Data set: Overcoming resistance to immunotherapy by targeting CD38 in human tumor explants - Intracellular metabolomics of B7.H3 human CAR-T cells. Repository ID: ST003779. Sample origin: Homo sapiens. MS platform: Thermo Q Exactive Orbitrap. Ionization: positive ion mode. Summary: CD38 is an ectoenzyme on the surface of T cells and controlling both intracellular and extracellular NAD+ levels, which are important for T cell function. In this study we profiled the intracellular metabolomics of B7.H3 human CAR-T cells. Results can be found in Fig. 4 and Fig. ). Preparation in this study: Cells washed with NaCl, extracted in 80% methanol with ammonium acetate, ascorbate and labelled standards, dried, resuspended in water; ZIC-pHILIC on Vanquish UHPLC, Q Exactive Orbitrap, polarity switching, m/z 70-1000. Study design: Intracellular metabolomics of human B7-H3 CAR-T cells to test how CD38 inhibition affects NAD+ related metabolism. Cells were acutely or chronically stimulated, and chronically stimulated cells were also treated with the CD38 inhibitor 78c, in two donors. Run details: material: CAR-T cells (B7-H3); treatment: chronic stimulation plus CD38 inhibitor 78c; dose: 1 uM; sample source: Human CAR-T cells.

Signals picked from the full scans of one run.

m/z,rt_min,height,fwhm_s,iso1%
155.093,1.18,2.8e6,5,-
167.093,1.18,2.8e6,5,-
149.082,1.18,2.7e6,5,-
166.098,1.18,2.7e6,5,7
181.109,1.18,2.7e6,5,-
138.103,1.18,2.7e6,5,-
125.071,1.18,2.6e6,64,-
168.113,1.18,2.6e6,5,-
113.071,1.18,2.5e6,5,-
138.066,1.18,2.5e6,5,-
85.076,1.28,2.6e6,4,-
124.087,1.46,9.1e6,6,6
85.076,1.46,4.3e6,5,-
98.071,1.46,3.0e6,5,4
654.332,1.62,3.6e6,10,36
760.584,1.64,2.4e7,15,47
786.600,1.64,2.3e7,15,48
808.585,1.64,1.2e7,13,49
810.600,1.64,1.1e7,14,48
758.569,1.64,1.0e7,14,48
794.605,1.64,9.1e6,14,49
732.554,1.64,9.0e6,14,50
782.569,1.64,8.9e6,14,47
792.590,1.64,7.9e6,14,50
766.574,1.64,7.4e6,14,47
768.589,1.64,7.3e6,14,47
834.601,1.64,4.7e6,14,47
750.542,1.64,4.5e6,15,49
806.570,1.64,4.4e6,13,52
796.619,1.64,3.6e6,14,44
836.614,1.64,3.4e6,15,45
832.585,1.64,3.3e6,13,49
818.606,1.64,3.0e6,13,53
716.558,1.64,2.7e6,15,48
752.558,1.64,2.6e6,16,43
814.631,1.64,2.6e6,15,43
748.527,1.64,2.5e6,14,-
820.621,1.64,2.5e6,12,44
112.087,1.65,9.5e6,5,-
73.076,1.65,6.4e6,5,-
746.605,1.65,5.5e6,15,52
744.590,1.65,4.6e6,15,52
98.071,1.65,4.6e6,5,-
140.082,1.65,4.3e6,5,-
724.528,1.65,4.0e6,16,43
137.082,1.65,3.9e6,5,-
770.603,1.65,3.3e6,15,49
119.085,1.65,3.0e6,5,-
101.071,1.65,2.8e6,5,-
790.574,1.65,2.7e6,14,58
151.098,1.65,2.7e6,5,-
136.087,1.65,2.5e6,5,-
784.584,1.67,7.4e6,14,48
718.574,1.67,6.1e6,15,45
703.575,1.69,8.5e6,18,42
628.183,1.69,5.0e6,13,30
393.286,1.73,9.9e6,15,23
376.259,1.73,4.3e6,16,23
437.194,1.75,4.3e6,15,32
415.212,1.77,1.0e8,15,27
432.238,1.77,4.8e7,14,26
332.149,1.77,1.3e7,15,20
119.085,1.77,9.3e6,8,11
281.138,1.77,4.4e6,16,15
387.193,1.77,3.6e6,15,22
536.213,1.77,3.2e6,15,-
135.080,1.77,2.6e6,15,9
149.060,1.79,5.8e7,17,10
315.123,1.79,1.6e7,15,20
73.076,1.81,9.2e6,5,-
98.071,1.81,8.5e6,5,-
112.087,1.81,8.0e6,5,-
101.071,1.81,5.2e6,5,-
97.076,1.81,4.3e6,5,-
140.082,1.81,3.5e6,5,-
137.082,1.81,2.9e6,5,-
218.139,1.85,9.5e6,10,11
106.014,1.85,4.1e6,10,-
118.065,1.85,3.3e6,20,11
162.076,1.85,3.1e6,10,-
86.097,1.87,4.1e6,39,5
163.075,1.87,3.4e6,17,11
337.104,1.87,3.2e6,19,20
251.185,1.92,5.0e6,12,13
207.159,1.94,4.7e6,9,12
85.076,1.94,4.3e6,5,-
112.087,1.98,6.5e6,5,-
137.082,1.98,3.3e6,5,-
140.082,1.98,3.1e6,5,-
211.097,1.98,2.8e6,9,-
414.185,2.00,3.0e6,17,25
335.106,2.02,2.5e7,7,16
160.043,2.02,1.6e7,8,6
176.071,2.02,8.9e6,8,10
357.088,2.02,7.3e6,8,18
245.103,2.04,2.9e6,10,14
73.076,2.06,1.9e7,5,-
112.087,2.06,1.8e7,5,-
98.071,2.06,1.7e7,5,-
274.274,2.06,1.2e7,17,16
101.071,2.06,1.0e7,5,-
97.076,2.06,1.0e7,5,-
140.082,2.06,7.8e6,5,-
343.296,2.06,7.6e6,13,23
137.082,2.06,5.7e6,5,-
151.098,2.06,5.0e6,5,-
154.098,2.06,4.6e6,5,-
110.071,2.06,4.6e6,5,-
85.076,2.06,3.9e6,5,-
115.087,2.06,3.8e6,7,-
122.071,2.06,3.6e6,5,-
126.103,2.06,3.6e6,7,-
155.093,2.06,3.5e6,7,-
113.071,2.06,3.5e6,5,-
136.087,2.06,3.1e6,5,-
193.109,2.06,3.0e6,5,-
179.093,2.06,3.0e6,5,-
156.077,2.06,3.0e6,10,-
128.082,2.06,2.9e6,6,-
181.109,2.06,2.9e6,8,-
163.098,2.06,2.8e6,5,-
126.066,2.06,2.6e6,5,-
152.082,2.06,2.6e6,5,-
138.103,2.06,2.5e6,5,-
167.093,2.06,2.5e6,8,-
168.113,2.06,2.5e6,7,-
111.092,2.06,2.5e6,5,-
228.160,2.10,9.0e7,8,12
124.087,2.10,1.4e7,5,7
226.180,2.10,6.4e6,7,15
244.191,2.10,4.2e6,7,15
170.118,2.10,3.9e6,9,11
193.061,2.10,3.3e6,8,9
309.127,2.10,2.8e6,8,18
151.050,2.14,9.5e6,7,8
85.076,2.14,4.0e6,6,-
344.228,2.14,3.2e6,7,13
232.108,2.14,2.6e6,10,-
249.135,2.16,4.0e7,7,12
251.175,2.16,2.8e6,9,15
300.202,2.18,9.5e6,6,14
283.175,2.18,6.4e6,6,12
190.119,2.18,6.2e6,7,-
212.101,2.18,4.7e6,7,-
167.082,2.20,7.6e7,8,-
239.149,2.20,3.1e7,6,11
256.176,2.20,7.2e6,6,12
183.077,2.20,6.3e6,8,8
197.129,2.20,3.3e6,10,9
405.141,2.20,2.6e6,10,20
192.160,2.22,2.4e7,8,9
112.087,2.22,1.5e7,5,-
73.076,2.22,9.3e6,5,-
137.082,2.22,6.3e6,5,-
98.071,2.22,6.2e6,5,-
140.082,2.22,6.2e6,5,-
325.103,2.22,5.2e6,10,14
247.119,2.22,4.9e6,13,13
151.098,2.22,4.6e6,5,-
250.119,2.22,3.9e6,23,-
179.093,2.22,3.8e6,5,-
154.098,2.22,3.4e6,5,-
193.109,2.22,3.3e6,5,-
124.063,2.22,3.1e6,17,-
110.071,2.22,3.0e6,5,-
136.087,2.22,2.9e6,5,-
163.098,2.22,2.9e6,5,-
155.093,2.22,2.7e6,3,-
123.067,2.22,2.7e6,5,-
101.071,2.22,2.7e6,5,-
175.098,2.22,2.7e6,6,-
208.119,2.22,2.7e6,3,-
152.082,2.22,2.6e6,12,-
149.082,2.22,2.5e6,5,-
104.107,2.27,5.4e6,50,7
178.098,2.27,5.0e6,12,10
195.123,2.33,2.0e7,15,8
208.108,2.33,3.0e6,21,11
239.066,2.39,6.0e7,22,12
213.087,2.39,3.1e6,16,-
167.082,2.41,9.3e7,19,-
114.091,2.41,7.5e6,12,7
195.077,2.41,5.3e6,22,12
206.093,2.41,2.7e6,20,10
168.085,2.47,8.1e6,25,2
264.108,2.49,2.6e6,20,13
181.026,2.52,7.1e6,12,6
169.097,2.52,6.5e6,14,9
104.071,2.54,5.1e6,28,5
166.098,2.60,2.0e7,5,-
172.133,2.60,4.8e6,33,-
125.071,2.66,7.6e6,22,6
151.097,2.70,1.1e7,14,7
168.123,2.70,2.9e6,14,7
185.092,2.72,1.9e7,24,-
170.045,2.72,1.3e7,19,-
137.071,2.72,2.8e6,37,-
124.063,2.74,2.2e7,15,7
171.077,2.74,6.6e6,14,8
188.056,2.80,6.9e6,21,9
